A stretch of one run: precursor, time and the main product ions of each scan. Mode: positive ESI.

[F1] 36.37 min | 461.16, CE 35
{"m_z": [417.24,375.26,379.19,401.13,319.10,357.23],
 "h": [1000,76,49,22,12,11]}

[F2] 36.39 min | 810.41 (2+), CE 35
{"m_z": [736.60,679.87,680.52,1164.49,666.05,787.89,737.41,1165.61,788.55,722.36,723.07,793.59,1221.58,1065.47],
 "h": [1000,323,227,168,139,109,106,96,88,86,83,83,79,73]}

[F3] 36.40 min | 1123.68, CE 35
{"m_z": [1065.62,1105.67,994.57,1037.61,1095.68,1066.64,863.48,898.66,948.64,1061.69],
 "h": [1000,248,73,38,32,29,25,17,15,14]}

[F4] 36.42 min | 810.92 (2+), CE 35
{"m_z": [736.63,679.84,680.49,788.14,1164.53,666.07,1165.54,793.23,722.41,1065.50,1221.59,727.69,723.03,1222.61],
 "h": [1000,304,212,159,149,132,85,82,79,74,65,55,53,42]}

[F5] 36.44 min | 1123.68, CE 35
{"m_z": [1065.66,1105.65,994.60,1037.65,1095.63,1066.60,863.51,898.56,1061.71,948.62],
 "h": [1000,254,74,41,37,27,22,18,14,14]}

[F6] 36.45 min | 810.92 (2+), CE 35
{"m_z": [736.60,679.87,680.49,1164.50,1165.59,788.55,787.88,665.87,1221.58,722.40,793.17,666.59,723.02,1065.48],
 "h": [1000,336,255,180,103,100,99,97,84,79,78,71,70,69]}

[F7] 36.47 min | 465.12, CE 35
{"m_z": [303.14,421.30,151.11],
 "h": [1000,52,12]}

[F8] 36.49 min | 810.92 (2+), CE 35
{"m_z": [736.39,737.00,679.82,680.44,788.12,1164.54,722.59,665.84,1165.58,666.52,1221.56,1065.50,793.61,727.68],
 "h": [1000,699,486,418,293,274,234,150,140,114,109,106,92,75]}

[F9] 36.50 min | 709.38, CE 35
{"m_z": [691.45,529.35,591.10,547.28,647.48,439.12,673.42,663.33,665.42,421.24,684.89,569.32,301.16],
 "h": [1000,79,66,41,41,40,37,34,31,15,12,11,10]}

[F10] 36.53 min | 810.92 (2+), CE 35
{"m_z": [736.58,679.85,680.52,1164.53,722.67,787.93,666.00,1165.57,788.57,1221.61,793.68,1065.50,737.44,1222.61],
 "h": [1000,311,241,171,146,146,136,93,78,78,76,74,66,52]}

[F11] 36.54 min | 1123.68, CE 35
{"m_z": [1065.64,1105.67,994.62,1037.63,1095.64,1066.60,863.46,1061.68,898.55,948.74],
 "h": [1000,248,70,39,36,27,26,16,16,12]}

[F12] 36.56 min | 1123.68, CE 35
{"m_z": [1065.65,1105.66,994.62,1037.63,1095.63,1066.59,863.50,898.56,1061.83,948.63],
 "h": [1000,247,71,39,39,25,20,16,15,12]}

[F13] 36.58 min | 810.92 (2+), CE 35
{"m_z": [736.66,679.88,680.51,1164.54,788.10,722.63,666.10,1165.61,793.61,1065.49,1221.60,728.16,994.47,1222.64],
 "h": [1000,321,217,159,155,146,115,83,73,72,68,42,41,35]}

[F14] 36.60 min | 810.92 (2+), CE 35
{"m_z": [736.61,679.85,680.51,1164.58,788.12,666.19,722.64,793.56,1221.58,1165.58,1065.44,737.51,727.74,1222.68],
 "h": [1000,305,224,175,168,151,113,75,75,74,72,51,44,42]}

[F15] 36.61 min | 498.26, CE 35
{"m_z": [462.98,480.95,454.23,480.19,445.17,455.25,215.11,474.66,469.99,462.33,316.96,231.08,488.82,466.41],
 "h": [1000,329,323,268,242,173,122,112,103,99,78,75,74,73]}

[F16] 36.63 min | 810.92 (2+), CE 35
{"m_z": [736.58,679.88,680.51,1164.52,788.10,665.87,737.42,722.41,1165.59,723.02,666.57,1065.51,1221.52,793.05],
 "h": [1000,354,272,192,177,111,103,98,92,77,74,72,71,62]}

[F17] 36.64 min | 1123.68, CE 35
{"m_z": [1065.65,1105.68,994.58,1037.63,1095.65,1066.62,863.52,898.51,1061.79,948.60],
 "h": [1000,235,70,38,34,29,21,16,15,14]}

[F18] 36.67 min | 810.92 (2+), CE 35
{"m_z": [736.37,737.02,679.87,680.51,788.12,1164.50,666.08,722.63,1165.55,1065.52,1221.54,793.27,728.13,1222.61],
 "h": [1000,741,562,340,318,292,250,240,165,143,108,104,94,86]}

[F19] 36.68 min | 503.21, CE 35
{"m_z": [459.24,417.34,399.23,255.25,355.23,371.29,441.33],
 "h": [1000,102,49,31,17,13,12]}

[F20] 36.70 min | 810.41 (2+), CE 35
{"m_z": [736.65,679.83,680.49,1164.55,666.11,787.90,788.53,722.40,1165.56,723.07,793.25,1221.55,1065.49,727.80],
 "h": [1000,276,256,160,146,96,88,87,87,84,76,73,64,43]}

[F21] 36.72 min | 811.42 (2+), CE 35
{"m_z": [736.66,680.14,788.21,737.50,1164.56,722.69,666.17,1165.60,681.00,793.22,1065.50,1221.57,1222.55,1066.54],
 "h": [1000,480,184,157,146,134,128,128,106,70,65,57,55,49]}

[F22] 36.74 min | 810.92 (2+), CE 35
{"m_z": [736.67,680.06,1164.53,788.12,722.66,666.08,1165.55,1221.59,1065.51,793.46,727.77,994.49,681.01,1222.61],
 "h": [1000,524,173,169,137,129,92,76,70,69,46,43,41,35]}

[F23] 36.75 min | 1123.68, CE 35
{"m_z": [1065.61,1105.69,994.58,1037.68,1095.71,1066.68,863.56,898.64,1061.68,948.64],
 "h": [1000,241,72,40,35,28,22,20,16,14]}

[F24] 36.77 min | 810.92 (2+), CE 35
{"m_z": [736.58,680.08,1164.54,722.59,787.89,1165.55,793.11,788.50,737.47,1065.44,665.79,666.45,1221.57,681.03],
 "h": [1000,538,176,160,123,103,89,85,82,80,79,76,68,55]}

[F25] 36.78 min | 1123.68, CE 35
{"m_z": [1065.64,1105.71,994.59,1037.70,1095.67,1066.67,863.50,1061.68,898.55,948.59],
 "h": [1000,237,74,41,38,31,24,17,16,13]}

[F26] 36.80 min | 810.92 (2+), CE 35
{"m_z": [736.59,680.08,1164.52,666.10,787.93,1165.58,1221.60,788.58,1065.49,737.47,793.16,722.41,727.68,723.13],
 "h": [1000,521,179,150,125,106,86,85,75,72,68,65,60,59]}

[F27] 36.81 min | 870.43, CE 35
{"m_z": [826.19,852.34,730.27,713.26,585.18,838.23,851.62,712.34,729.28,799.68,811.51,708.37,816.98,842.20],
 "h": [1000,972,891,533,412,343,321,317,271,268,266,256,234,195]}

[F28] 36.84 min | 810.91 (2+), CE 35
{"m_z": [736.58,680.07,1164.51,666.09,787.92,793.17,1165.56,722.46,788.63,737.44,1065.52,1221.56,723.08,681.04],
 "h": [1000,478,155,147,101,86,85,83,80,75,74,74,70,52]}

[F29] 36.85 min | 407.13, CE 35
{"m_z": [245.05,171.03,185.03],
 "h": [1000,21,19]}

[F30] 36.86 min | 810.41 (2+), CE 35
{"m_z": [736.59,679.85,680.50,788.12,1164.59,1165.62,722.41,665.90,737.45,1221.58,1065.49,666.62,723.11,793.56],
 "h": [1000,342,222,183,169,98,93,86,85,84,80,78,72,62]}

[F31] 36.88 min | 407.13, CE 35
{"m_z": [245.08,185.06,170.97],
 "h": [1000,23,19]}

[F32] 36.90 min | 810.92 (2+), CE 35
{"m_z": [736.58,680.07,788.16,1164.56,722.62,666.15,737.46,1165.58,1065.49,793.52,1221.56,1222.58,727.70,681.01],
 "h": [1000,547,183,182,140,136,111,109,76,76,71,52,50,46]}

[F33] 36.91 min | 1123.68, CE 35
{"m_z": [1065.61,1105.68,994.60,1037.63,1095.66,1066.69,863.50,898.65,948.64,1061.75],
 "h": [1000,237,71,42,35,29,23,17,14,14]}

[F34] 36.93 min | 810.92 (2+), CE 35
{"m_z": [736.59,680.07,788.13,1164.52,722.61,665.87,1165.54,737.47,793.23,1221.58,1065.48,666.60,681.01,994.51],
 "h": [1000,492,162,148,126,85,83,80,72,72,68,60,44,44]}

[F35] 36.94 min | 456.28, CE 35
{"m_z": [438.16,394.17,181.08,182.15,428.18,410.16,412.23,131.06,420.16,393.30,446.75,439.28,414.34,208.23],
 "h": [1000,291,244,229,172,81,79,52,51,50,47,43,43,40]}

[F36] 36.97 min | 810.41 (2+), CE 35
{"m_z": [736.64,679.84,680.48,788.13,1164.52,666.07,722.64,793.59,1165.54,1221.60,1065.48,727.70,1066.53,1222.56],
 "h": [1000,341,233,174,172,133,129,81,77,77,71,55,44,42]}

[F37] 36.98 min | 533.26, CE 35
{"m_z": [445.22,401.33,489.24,335.22,446.28,317.11,313.21,315.28],
 "h": [1000,35,28,25,18,18,14,13]}

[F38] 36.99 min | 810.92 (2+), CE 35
{"m_z": [736.58,679.89,680.51,1164.52,666.07,787.87,788.53,1165.57,737.48,1221.53,1065.50,722.40,723.01,793.25],
 "h": [1000,366,233,161,157,113,101,92,79,75,75,68,63,61]}

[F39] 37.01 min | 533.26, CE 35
{"m_z": [445.21,401.23,335.20,317.12,313.26,489.20],
 "h": [1000,38,24,21,17,12]}

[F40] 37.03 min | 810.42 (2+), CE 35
{"m_z": [736.59,680.07,788.15,666.08,1164.54,722.65,1165.58,1065.52,1221.60,793.60,737.47,681.04,994.48,727.74],
 "h": [1000,547,197,173,170,162,100,93,82,81,79,51,45,43]}

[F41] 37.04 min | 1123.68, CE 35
{"m_z": [1065.64,1105.67,994.58,1037.61,1095.63,1066.61,863.45,898.60,1061.71,948.63],
 "h": [1000,244,71,41,34,32,28,17,16,14]}

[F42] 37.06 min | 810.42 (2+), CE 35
{"m_z": [736.59,679.87,680.49,1164.53,722.80,1165.57,787.89,737.46,665.84,788.57,1065.52,793.63,1221.55,666.56],
 "h": [1000,320,208,167,145,98,98,92,91,87,77,70,68,62]}

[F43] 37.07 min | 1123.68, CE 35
{"m_z": [1065.62,1105.68,994.60,1037.66,1095.65,1066.67,898.56,863.57,1061.69,948.63],
 "h": [1000,247,72,37,36,29,19,19,17,14]}

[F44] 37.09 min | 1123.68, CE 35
{"m_z": [1065.62,1105.68,994.60,1037.62,1095.65,1066.68,863.50,898.66,1061.70,948.57],
 "h": [1000,244,79,46,36,30,23,16,15,13]}

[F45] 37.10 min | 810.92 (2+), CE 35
{"m_z": [736.40,680.08,737.01,788.12,1164.58,722.64,1165.56,665.90,1065.53,1221.55,793.66,727.78,666.53,1222.63],
 "h": [1000,857,771,265,258,240,165,135,128,115,110,101,99,88]}

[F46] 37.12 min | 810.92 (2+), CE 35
{"m_z": [736.38,736.99,679.85,680.49,788.11,1164.58,666.09,722.65,1165.60,1065.46,1221.62,793.27,727.68,1222.63],
 "h": [1000,779,545,407,318,301,244,224,168,139,134,124,91,80]}

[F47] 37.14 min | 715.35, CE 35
{"m_z": [697.35,469.24,487.35,501.31,455.30,669.40,671.40,471.33,485.30,553.52,670.45,486.73],
 "h": [1000,307,131,34,23,22,21,20,16,14,13,13]}

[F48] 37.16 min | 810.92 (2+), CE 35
{"m_z": [736.65,679.82,680.50,788.14,1164.52,722.68,666.07,1165.58,793.52,1065.46,1221.57,727.69,1222.56,994.41],
 "h": [1000,282,241,177,149,124,120,85,76,69,66,52,40,34]}

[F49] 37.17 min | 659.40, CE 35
{"m_z": [641.25,615.40,431.20,471.20,635.13,497.45,487.30,627.63,413.18,642.50,429.34,470.26,597.58,644.78],
 "h": [1000,492,281,212,193,144,128,125,114,106,104,92,89,86]}

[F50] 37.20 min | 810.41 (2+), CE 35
{"m_z": [736.39,680.06,737.01,1164.51,788.16,666.16,1165.58,1065.53,722.38,723.07,1221.54,793.21,727.75,681.02],
 "h": [1000,849,753,308,295,249,146,133,130,125,116,114,77,73]}

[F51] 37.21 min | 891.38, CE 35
{"m_z": [773.36,689.30,857.38,758.34,547.34,789.31,829.37,873.37,831.39,661.26,719.26,619.36,745.43,463.27],
 "h": [1000,685,365,307,305,302,291,253,191,179,158,144,140,138]}

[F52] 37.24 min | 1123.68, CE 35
{"m_z": [1065.63,1105.67,994.60,1037.65,1095.63,1066.60,863.46,898.56,1061.70,948.59],
 "h": [1000,267,74,40,34,28,26,15,15,12]}

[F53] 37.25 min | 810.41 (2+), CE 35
{"m_z": [736.60,679.86,680.54,788.22,1164.56,666.07,722.63,1165.58,1221.56,737.45,793.18,1065.48,727.73,994.45],
 "h": [1000,349,243,216,190,164,161,103,84,83,77,73,61,52]}

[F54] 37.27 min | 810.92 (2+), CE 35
{"m_z": [736.37,680.07,736.99,1164.51,666.11,787.97,1165.57,722.39,1065.49,788.67,1221.54,723.05,793.68,1222.64],
 "h": [1000,812,746,278,250,186,162,137,127,126,124,112,108,74]}

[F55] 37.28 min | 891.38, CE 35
{"m_z": [773.47,689.30,873.40,857.42,789.33,547.34,758.32,872.56,829.38,661.29,719.41,647.22,831.48,819.28],
 "h": [1000,658,407,324,322,271,268,256,240,217,185,182,171,168]}

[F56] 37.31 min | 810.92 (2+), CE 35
{"m_z": [736.58,679.83,680.48,788.29,1164.56,666.07,1165.60,1221.64,737.46,722.38,723.14,793.24,1065.46,727.73],
 "h": [1000,282,270,198,181,134,94,89,89,71,71,71,70,40]}

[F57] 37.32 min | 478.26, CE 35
{"m_z": [460.26,434.29,304.05,450.29,469.14,386.38,346.27,177.29,379.39,302.97,406.24,397.08,275.13,418.25],
 "h": [1000,397,335,225,139,116,109,104,102,98,88,87,86,81]}

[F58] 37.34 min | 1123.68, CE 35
{"m_z": [1065.65,1105.63,994.63,1037.64,1095.64,863.43,1066.67,898.51,1061.70,948.68],
 "h": [1000,246,86,40,37,28,24,17,15,13]}

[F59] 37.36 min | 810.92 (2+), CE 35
{"m_z": [736.61,680.06,788.13,1164.52,722.64,666.07,793.18,1165.58,1065.50,1221.59,737.46,727.75,1222.57,994.49],
 "h": [1000,538,181,169,167,155,109,93,85,72,72,46,44,37]}

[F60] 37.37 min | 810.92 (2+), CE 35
{"m_z": [736.37,680.05,737.01,1164.53,722.61,666.07,787.89,1165.56,788.60,1221.56,1065.50,793.72,680.99,1222.60],
 "h": [1000,839,747,302,259,218,174,152,150,119,112,109,96,79]}

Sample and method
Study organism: Eucommia ulmoides
MS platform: LTQ-FT (Thermo Fisher Scientific)
Sample: tissue: leaf; organism: Eucommia ulmoides; isolate: KDRI2022_SE33_EU0001
Dataset: Eucommia ulmoides leaf metabolite analysis
